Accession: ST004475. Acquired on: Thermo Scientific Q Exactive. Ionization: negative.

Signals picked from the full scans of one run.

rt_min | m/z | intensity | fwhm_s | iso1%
4.43 | 335.171 | 7.6e4 | 11 | -
4.43 | 347.171 | 7.0e4 | 9 | -
4.43 | 331.176 | 6.3e4 | 13 | -
4.43 | 81.953 | 6.0e4 | 12 | -
4.43 | 315.145 | 5.8e4 | 14 | -
4.43 | 281.108 | 5.3e4 | 12 | -
4.43 | 391.197 | 5.3e4 | 14 | -
4.43 | 108.046 | 5.0e4 | 130 | -
4.43 | 125.061 | 4.7e4 | 86 | -
4.43 | 153.092 | 4.6e4 | 18 | -
4.43 | 245.139 | 4.5e4 | 12 | -
4.43 | 87.020 | 4.4e4 | 14 | -
4.43 | 405.213 | 4.4e4 | 12 | -
4.43 | 287.150 | 4.1e4 | 12 | -
4.43 | 319.176 | 4.0e4 | 12 | -
4.43 | 185.093 | 4.0e4 | 11 | -
4.43 | 236.096 | 4.0e4 | 12 | -
4.43 | 321.192 | 3.8e4 | 10 | -
4.43 | 125.014 | 3.8e4 | 9 | -
4.43 | 109.030 | 3.6e4 | 14 | -
4.43 | 303.181 | 3.6e4 | 11 | -
4.43 | 283.155 | 3.5e4 | 14 | -
4.43 | 183.037 | 3.4e4 | 21 | -
4.43 | 213.113 | 3.4e4 | 15 | -
4.43 | 121.066 | 3.1e4 | 8 | -
4.43 | 235.119 | 3.0e4 | 34 | -
4.43 | 346.260 | 2.8e4 | 74 | -
4.44 | 138.988 | 3.1e5 | 31 | -
4.44 | 126.056 | 1.8e5 | 178 | -
4.44 | 114.936 | 1.6e5 | 27 | -
4.44 | 127.040 | 1.4e5 | 87 | -
4.44 | 95.025 | 9.3e4 | 141 | -
4.44 | 136.040 | 6.5e4 | 148 | -
4.44 | 261.134 | 6.3e4 | 12 | -
4.44 | 146.025 | 6.1e4 | 95 | -
4.44 | 161.885 | 5.6e4 | 12 | -
4.44 | 85.004 | 5.2e4 | 26 | -
4.44 | 379.197 | 5.0e4 | 11 | -
4.44 | 98.949 | 4.7e4 | 67 | -
4.44 | 83.050 | 4.1e4 | 17 | -
4.44 | 219.124 | 3.7e4 | 29 | -
4.44 | 393.213 | 3.6e4 | 14 | -
4.44 | 359.171 | 3.3e4 | 13 | -
4.44 | 417.213 | 3.2e4 | 6 | -
4.44 | 278.133 | 2.9e4 | 5 | -
4.45 | 95.050 | 6.1e4 | 12 | -
4.45 | 83.001 | 5.1e4 | 6 | -
4.45 | 373.187 | 4.5e4 | 11 | -
4.45 | 387.203 | 4.2e4 | 11 | -
4.45 | 201.049 | 3.8e4 | 11 | -
4.45 | 137.072 | 3.8e4 | 22 | -
4.45 | 151.076 | 3.5e4 | 9 | -
4.45 | 281.098 | 3.5e4 | 11 | -
4.45 | 170.082 | 3.4e4 | 41 | -
4.45 | 186.077 | 3.3e4 | 83 | -
4.45 | 221.155 | 2.9e4 | 61 | -
4.46 | 116.112 | 2.3e5 | 5 | -
4.46 | 123.057 | 1.3e5 | 141 | -
4.46 | 191.108 | 3.2e4 | 34 | -
4.47 | 141.071 | 2.9e5 | 9 | -
4.47 | 245.103 | 9.5e4 | 42 | -
4.47 | 100.004 | 5.3e4 | 49 | -
4.47 | 110.025 | 5.2e4 | 83 | -
4.47 | 153.031 | 4.4e4 | 41 | -
4.47 | 168.030 | 3.8e4 | 23 | -
4.47 | 234.150 | 3.2e4 | 4 | -
4.47 | 424.182 | 3.1e4 | 22 | -
4.47 | 442.193 | 3.0e4 | 17 | -
4.48 | 140.964 | 2.9e5 | 7 | -
4.48 | 137.991 | 7.3e4 | 44 | -
4.48 | 438.198 | 3.2e4 | 18 | -
4.49 | 148.906 | 1.5e5 | 8 | -
4.51 | 124.051 | 1.3e5 | 3 | -
4.51 | 116.111 | 1.0e5 | 4 | -
4.51 | 87.003 | 2.7e4 | 9 | -
4.52 | 204.970 | 4.0e4 | 25 | -
4.52 | 132.992 | 2.7e4 | 20 | -
4.54 | 140.963 | 3.1e5 | 3 | -
4.55 | 311.975 | 4.7e4 | 24 | -
4.56 | 246.003 | 3.5e4 | 73 | -
4.58 | 204.970 | 3.9e4 | 10 | -
4.58 | 118.969 | 3.0e4 | 14 | -
4.58 | 187.107 | 3.0e4 | 44 | -
4.59 | 182.921 | 1.4e5 | 13 | -
4.59 | 514.672 | 4.6e4 | 12 | -
4.60 | 141.071 | 2.8e5 | 4 | -
4.60 | 353.007 | 3.2e4 | 17 | -
4.60 | 273.000 | 3.1e4 | 13 | -
4.61 | 114.936 | 1.4e5 | 4 | -
4.62 | 525.665 | 7.3e4 | 13 | 50
4.62 | 279.233 | 3.0e4 | 63 | -
4.63 | 288.014 | 7.3e4 | 52 | -
4.63 | 83.050 | 3.6e4 | 4 | -
4.64 | 254.015 | 3.2e4 | 37 | -
4.65 | 140.964 | 3.2e5 | 5 | -
4.65 | 123.963 | 1.6e5 | 9 | -
4.65 | 181.917 | 3.0e4 | 38 | -
4.66 | 140.963 | 3.0e5 | 7 | -
4.67 | 182.921 | 1.6e5 | 7 | -
4.67 | 203.930 | 3.6e4 | 38 | -
4.67 | 310.997 | 2.8e4 | 17 | -
4.68 | 116.112 | 8.2e4 | 6 | -
4.68 | 105.955 | 6.0e4 | 11 | -
4.68 | 269.964 | 3.2e4 | 21 | -
4.68 | 328.006 | 2.8e4 | 20 | -
4.69 | 114.936 | 1.4e5 | 5 | -
4.69 | 101.981 | 4.1e4 | 35 | -
4.70 | 222.135 | 2.7e5 | 8 | -
4.72 | 141.071 | 2.5e5 | 3 | -
4.72 | 123.964 | 1.1e5 | 8 | -
4.72 | 124.052 | 9.7e4 | 8 | -
4.72 | 83.001 | 3.7e4 | 5 | -
4.73 | 168.013 | 3.3e4 | 36 | -
4.74 | 148.906 | 1.2e5 | 2 | -
4.74 | 501.665 | 4.4e4 | 12 | -
4.75 | 140.963 | 3.1e5 | 4 | -
4.75 | 74.024 | 6.0e4 | 25 | -
4.78 | 182.921 | 1.8e5 | 16 | -
4.79 | 141.071 | 2.6e5 | 4 | -
4.79 | 513.665 | 4.2e4 | 17 | -
4.79 | 123.989 | 3.3e4 | 54 | -
4.79 | 120.987 | 3.0e4 | 5 | -
4.79 | 161.936 | 2.9e4 | 58 | -
4.80 | 146.046 | 6.1e4 | 28 | -
4.80 | 204.970 | 5.1e4 | 7 | -
4.80 | 310.091 | 2.8e4 | 16 | -
4.88 | 204.970 | 6.3e4 | 5 | -
4.93 | 83.050 | 2.9e4 | 13 | -
4.99 | 91.031 | 3.0e4 | 14 | -
5.01 | 182.921 | 1.6e5 | 5 | -
5.06 | 141.071 | 2.9e5 | 9 | -
5.09 | 293.176 | 1.6e5 | 80 | 18
5.09 | 243.010 | 8.1e4 | 178 | -
5.09 | 213.015 | 6.8e4 | 42 | -
5.09 | 191.108 | 2.8e4 | 20 | -
5.10 | 148.906 | 1.4e5 | 23 | -
5.10 | 179.919 | 5.5e4 | 41 | -
5.10 | 261.067 | 4.3e4 | 23 | -
5.10 | 371.053 | 3.3e4 | 14 | -
5.10 | 299.069 | 2.8e4 | 17 | -
5.11 | 171.958 | 2.6e5 | 65 | -
5.11 | 182.921 | 1.6e5 | 5 | -
5.11 | 173.956 | 1.1e5 | 66 | -
5.11 | 213.150 | 7.4e4 | 35 | -
5.11 | 247.946 | 4.7e4 | 11 | -
5.11 | 475.133 | 4.4e4 | 21 | -
5.11 | 274.068 | 3.9e4 | 22 | -
5.11 | 123.858 | 3.2e4 | 19 | -
5.12 | 160.935 | 2.5e5 | 58 | -
5.12 | 371.160 | 2.4e5 | 17 | -
5.12 | 159.939 | 9.0e4 | 61 | -
5.12 | 87.027 | 4.3e4 | 14 | -
5.13 | 211.073 | 2.1e5 | 22 | -
5.13 | 205.051 | 3.4e4 | 24 | -
5.13 | 227.129 | 2.9e4 | 88 | -
5.13 | 145.030 | 2.7e4 | 13 | -
5.14 | 187.080 | 9.6e4 | 21 | -
5.14 | 100.031 | 8.1e4 | 22 | -
5.14 | 267.079 | 7.2e4 | 22 | -
5.14 | 187.072 | 7.0e4 | 8 | -
5.14 | 351.166 | 3.4e4 | 8 | -
5.14 | 126.903 | 3.2e4 | 22 | -
5.15 | 242.176 | 2.1e5 | 9 | 12
5.15 | 378.142 | 1.6e5 | 10 | -
5.15 | 565.229 | 8.6e4 | 8 | -
5.15 | 183.060 | 6.8e4 | 24 | -
5.15 | 130.059 | 4.3e4 | 116 | -
5.15 | 377.146 | 4.3e4 | 10 | -
5.15 | 239.077 | 3.7e4 | 17 | -
5.15 | 416.142 | 3.6e4 | 18 | -
5.15 | 148.052 | 3.3e4 | 17 | -
5.15 | 223.057 | 3.2e4 | 9 | -
5.15 | 229.144 | 2.8e4 | 47 | -
5.16 | 90.019 | 2.7e5 | 24 | -
5.16 | 247.068 | 2.3e5 | 23 | -
5.16 | 195.051 | 2.1e5 | 27 | -
5.16 | 154.062 | 1.9e5 | 24 | -
5.16 | 289.050 | 1.4e5 | 26 | -
5.16 | 220.049 | 1.1e5 | 10 | -
5.16 | 250.076 | 1.1e5 | 22 | -
5.16 | 291.145 | 9.3e4 | 78 | -
5.16 | 195.077 | 8.1e4 | 6 | -
5.16 | 242.052 | 8.0e4 | 22 | -
5.16 | 105.955 | 6.9e4 | 21 | -
5.16 | 145.014 | 6.6e4 | 28 | -
5.16 | 373.125 | 6.4e4 | 9 | -
5.16 | 288.054 | 4.8e4 | 14 | -
5.16 | 352.046 | 3.2e4 | 21 | -
5.17 | 184.073 | 3.3e5 | 23 | -
5.17 | 136.052 | 2.9e5 | 23 | -
5.17 | 89.043 | 1.7e5 | 20 | -
5.17 | 143.023 | 1.5e5 | 28 | -
5.17 | 179.056 | 1.3e5 | 21 | -
5.17 | 131.045 | 6.9e4 | 21 | -
5.17 | 381.150 | 5.1e4 | 8 | -
5.17 | 166.062 | 5.0e4 | 18 | -
5.17 | 91.031 | 4.4e4 | 12 | -
5.17 | 121.072 | 3.5e4 | 66 | -
5.17 | 349.082 | 3.3e4 | 21 | -
5.17 | 213.113 | 3.2e4 | 26 | -
5.18 | 244.094 | 8.8e4 | 21 | -
5.18 | 75.000 | 7.6e4 | 16 | -
5.18 | 83.049 | 6.8e4 | 14 | -
5.18 | 105.019 | 5.8e4 | 15 | -
5.18 | 229.108 | 5.5e4 | 16 | -
5.18 | 123.946 | 5.0e4 | 12 | -
5.18 | 222.046 | 4.4e4 | 9 | -
5.18 | 197.808 | 4.3e4 | 17 | -
5.18 | 409.104 | 4.2e4 | 23 | -
5.18 | 223.798 | 3.9e4 | 27 | -
5.18 | 331.097 | 3.7e4 | 20 | -
5.19 | 116.973 | 2.6e5 | 14 | -
5.19 | 136.862 | 1.6e5 | 69 | -
5.19 | 221.800 | 4.6e4 | 25 | -
5.19 | 377.130 | 4.4e4 | 14 | -
5.19 | 215.033 | 4.3e4 | 9 | -
5.19 | 212.068 | 3.3e4 | 20 | -
5.19 | 104.035 | 2.8e4 | 16 | -
5.19 | 122.045 | 2.8e4 | 19 | -
5.20 | 161.045 | 1.2e5 | 23 | -
5.20 | 138.860 | 1.1e5 | 32 | -
5.20 | 175.061 | 1.1e5 | 30 | -
5.20 | 267.999 | 7.5e4 | 14 | -
5.20 | 217.108 | 7.5e4 | 26 | -
5.20 | 210.076 | 5.4e4 | 21 | -
5.20 | 182.066 | 4.9e4 | 20 | -
5.20 | 243.082 | 4.2e4 | 23 | -
5.20 | 83.050 | 3.8e4 | 6 | -
5.20 | 144.030 | 3.3e4 | 28 | -
5.20 | 195.811 | 3.3e4 | 23 | -
5.20 | 160.061 | 3.1e4 | 26 | -
5.20 | 192.958 | 3.0e4 | 10 | -
5.20 | 92.006 | 2.9e4 | 21 | -
5.21 | 114.936 | 2.8e5 | 17 | -
5.21 | 215.092 | 2.2e5 | 30 | -
5.21 | 96.970 | 1.2e5 | 26 | -
5.21 | 327.100 | 1.2e5 | 22 | -
5.21 | 157.871 | 9.8e4 | 64 | -
5.21 | 147.030 | 7.5e4 | 25 | -
5.21 | 83.001 | 7.1e4 | 15 | -
5.21 | 115.004 | 6.0e4 | 13 | -
5.21 | 156.027 | 5.8e4 | 25 | -
5.21 | 485.633 | 5.4e4 | 5 | -
5.21 | 257.139 | 4.7e4 | 30 | -
5.21 | 285.002 | 4.5e4 | 13 | -
5.21 | 163.908 | 4.1e4 | 23 | -
5.21 | 246.056 | 4.0e4 | 26 | -
5.21 | 315.181 | 3.9e4 | 15 | -
5.21 | 125.855 | 3.8e4 | 22 | -
5.21 | 77.015 | 3.6e4 | 37 | -
5.21 | 183.069 | 3.4e4 | 18 | -
5.21 | 185.045 | 2.8e4 | 32 | -
5.21 | 76.039 | 2.8e4 | 6 | -
5.22 | 140.963 | 3.1e5 | 5 | -
5.22 | 118.970 | 7.4e4 | 14 | -
5.22 | 184.995 | 5.7e4 | 5 | -
5.22 | 76.012 | 4.1e4 | 36 | -
5.22 | 247.946 | 3.9e4 | 7 | -
5.22 | 84.009 | 3.1e4 | 10 | -
5.23 | 214.833 | 3.0e4 | 19 | -
5.24 | 171.103 | 2.5e5 | 195 | -
5.24 | 116.935 | 1.3e5 | 29 | -
5.24 | 125.945 | 3.6e4 | 11 | -
5.24 | 134.036 | 3.1e4 | 29 | -
5.24 | 91.031 | 3.0e4 | 4 | -
5.24 | 125.043 | 2.9e4 | 32 | -
5.24 | 177.040 | 2.9e4 | 28 | -
5.25 | 185.157 | 5.8e4 | 6 | -
5.25 | 125.018 | 3.9e4 | 11 | -
5.25 | 225.027 | 3.6e4 | 22 | -
5.25 | 78.959 | 3.0e4 | 24 | -
5.25 | 216.099 | 2.8e4 | 6 | -
5.26 | 74.024 | 5.9e4 | 21 | -
5.26 | 224.023 | 4.5e4 | 28 | -
5.26 | 169.051 | 4.3e4 | 26 | -
5.26 | 133.014 | 3.8e4 | 21 | -
5.27 | 245.103 | 9.9e4 | 26 | -
5.27 | 173.118 | 3.5e4 | 32 | -
5.28 | 123.947 | 3.8e4 | 15 | -
5.28 | 212.835 | 3.7e4 | 24 | -
5.30 | 191.092 | 5.4e4 | 39 | -
5.31 | 283.029 | 7.1e4 | 25 | -
5.31 | 381.009 | 4.3e4 | 17 | -
5.32 | 314.946 | 9.1e4 | 28 | -
5.32 | 83.001 | 6.5e4 | 11 | -
5.32 | 118.023 | 4.2e4 | 27 | -
5.32 | 120.038 | 3.0e4 | 24 | -
5.32 | 162.020 | 2.9e4 | 22 | -
5.32 | 144.992 | 2.9e4 | 59 | -
5.32 | 172.106 | 2.8e4 | 66 | -
5.33 | 103.004 | 2.9e5 | 26 | -
5.33 | 157.872 | 1.7e5 | 64 | -
5.33 | 199.009 | 2.8e4 | 18 | -
5.34 | 123.989 | 3.2e4 | 16 | -
5.35 | 92.975 | 1.6e5 | 97 | -
5.35 | 226.801 | 5.5e4 | 26 | -
5.36 | 299.006 | 1.5e5 | 26 | -
5.36 | 305.023 | 1.4e5 | 28 | -
5.36 | 253.086 | 7.3e4 | 11 | -
5.36 | 83.050 | 4.5e4 | 15 | -
5.37 | 127.997 | 9.5e4 | 25 | -
5.37 | 215.838 | 4.6e4 | 20 | -
5.37 | 139.020 | 3.4e4 | 41 | -
5.37 | 176.817 | 2.8e4 | 17 | -
5.38 | 204.971 | 9.5e4 | 33 | -
5.39 | 183.898 | 3.0e4 | 17 | -
5.40 | 101.981 | 3.8e4 | 14 | -
5.40 | 80.917 | 3.2e4 | 66 | -
5.41 | 198.954 | 4.4e4 | 11 | -
5.41 | 410.987 | 2.9e4 | 40 | -
5.42 | 182.922 | 1.6e5 | 22 | -
5.42 | 328.984 | 8.4e4 | 20 | -
5.42 | 345.016 | 6.6e4 | 26 | -
5.42 | 154.947 | 5.5e4 | 91 | -
5.42 | 270.942 | 4.3e4 | 18 | -
5.42 | 216.901 | 2.8e4 | 26 | -
5.43 | 72.993 | 5.9e4 | 50 | -
5.43 | 387.026 | 5.3e4 | 25 | -
5.43 | 368.977 | 3.2e4 | 16 | -
5.44 | 174.992 | 2.2e5 | 25 | -
5.44 | 181.009 | 9.6e4 | 16 | -
5.44 | 105.955 | 6.0e4 | 5 | -
5.44 | 338.999 | 2.9e4 | 11 | -
5.45 | 263.012 | 8.3e4 | 23 | -
5.45 | 286.974 | 7.3e4 | 13 | -
5.45 | 94.972 | 5.9e4 | 72 | -
5.45 | 228.932 | 3.0e4 | 10 | -
5.46 | 246.981 | 1.9e5 | 20 | -
5.46 | 159.869 | 7.7e4 | 62 | -
5.46 | 189.077 | 5.2e4 | 28 | -
5.47 | 220.996 | 5.4e4 | 30 | -
5.47 | 256.996 | 4.5e4 | 19 | -
5.47 | 231.124 | 3.0e4 | 34 | -
5.47 | 215.129 | 3.0e4 | 25 | -
5.48 | 234.976 | 2.5e5 | 45 | -
5.48 | 148.906 | 1.3e5 | 6 | -
5.48 | 178.815 | 3.1e4 | 17 | -
5.48 | 140.072 | 2.8e4 | 23 | -
5.48 | 119.947 | 2.8e4 | 20 | -
5.49 | 172.958 | 1.1e5 | 99 | -
5.49 | 224.803 | 1.1e5 | 27 | -
5.49 | 251.071 | 6.7e4 | 17 | -
5.49 | 137.905 | 4.0e4 | 26 | -
5.49 | 248.973 | 3.1e4 | 65 | -
5.49 | 176.984 | 3.1e4 | 16 | -
5.49 | 132.982 | 3.0e4 | 16 | -
5.50 | 202.026 | 1.3e5 | 42 | -
5.50 | 116.035 | 9.2e4 | 29 | -
5.50 | 158.082 | 5.4e4 | 26 | -
5.50 | 188.056 | 5.0e4 | 5 | -
5.51 | 135.030 | 2.1e5 | 10 | -
5.51 | 182.922 | 1.8e5 | 4 | -
5.51 | 133.051 | 8.0e4 | 25 | -
5.51 | 262.955 | 7.9e4 | 2 | -
5.51 | 165.040 | 6.8e4 | 14 | -
5.51 | 144.067 | 6.2e4 | 26 | -
5.51 | 130.051 | 6.0e4 | 28 | -
5.51 | 232.975 | 5.3e4 | 26 | -
5.51 | 142.996 | 4.6e4 | 5 | -
5.51 | 278.986 | 4.5e4 | 2 | -
5.51 | 83.001 | 4.2e4 | 5 | -
5.51 | 123.858 | 3.9e4 | 5 | -
5.51 | 83.050 | 3.9e4 | 16 | -
5.52 | 158.939 | 3.1e5 | 30 | -
5.52 | 156.067 | 3.2e4 | 30 | -
5.52 | 153.017 | 3.1e4 | 86 | -
5.53 | 251.097 | 2.8e5 | 2 | -
5.53 | 203.023 | 1.5e5 | 42 | -
5.53 | 156.912 | 1.1e5 | 6 | -
5.53 | 179.918 | 9.1e4 | 2 | -
5.53 | 128.045 | 5.1e4 | 21 | -
5.53 | 376.906 | 4.4e4 | 4 | -
5.53 | 195.077 | 4.1e4 | 2 | -
5.53 | 124.040 | 3.3e4 | 30 | -
5.53 | 168.030 | 3.0e4 | 22 | -
5.54 | 103.957 | 3.2e5 | 3 | -
5.54 | 305.161 | 1.7e5 | 3 | -
5.54 | 105.955 | 1.4e5 | 4 | -
5.54 | 317.160 | 1.3e5 | 3 | -
5.54 | 375.202 | 1.2e5 | 2 | -
5.54 | 419.229 | 1.2e5 | 2 | -
5.54 | 333.155 | 1.2e5 | 2 | -
5.54 | 95.050 | 1.2e5 | 3 | -
5.54 | 130.061 | 1.1e5 | 18 | -
5.54 | 215.051 | 1.1e5 | 3 | -
5.54 | 275.150 | 1.0e5 | 3 | -
5.54 | 168.067 | 9.7e4 | 3 | -
5.54 | 236.971 | 9.5e4 | 31 | -
5.54 | 299.150 | 9.4e4 | 5 | -
5.54 | 264.094 | 8.6e4 | 2 | -
5.54 | 150.056 | 8.5e4 | 2 | -
5.54 | 137.061 | 8.1e4 | 3 | -
5.54 | 331.176 | 8.1e4 | 3 | -
5.54 | 347.171 | 7.4e4 | 2 | -
5.54 | 321.155 | 7.0e4 | 3 | -
5.54 | 151.051 | 5.3e4 | 9 | -
5.54 | 115.051 | 4.9e4 | 6 | -
5.54 | 195.103 | 4.8e4 | 5 | -
5.54 | 152.047 | 4.6e4 | 6 | -
5.54 | 359.171 | 4.5e4 | 2 | -
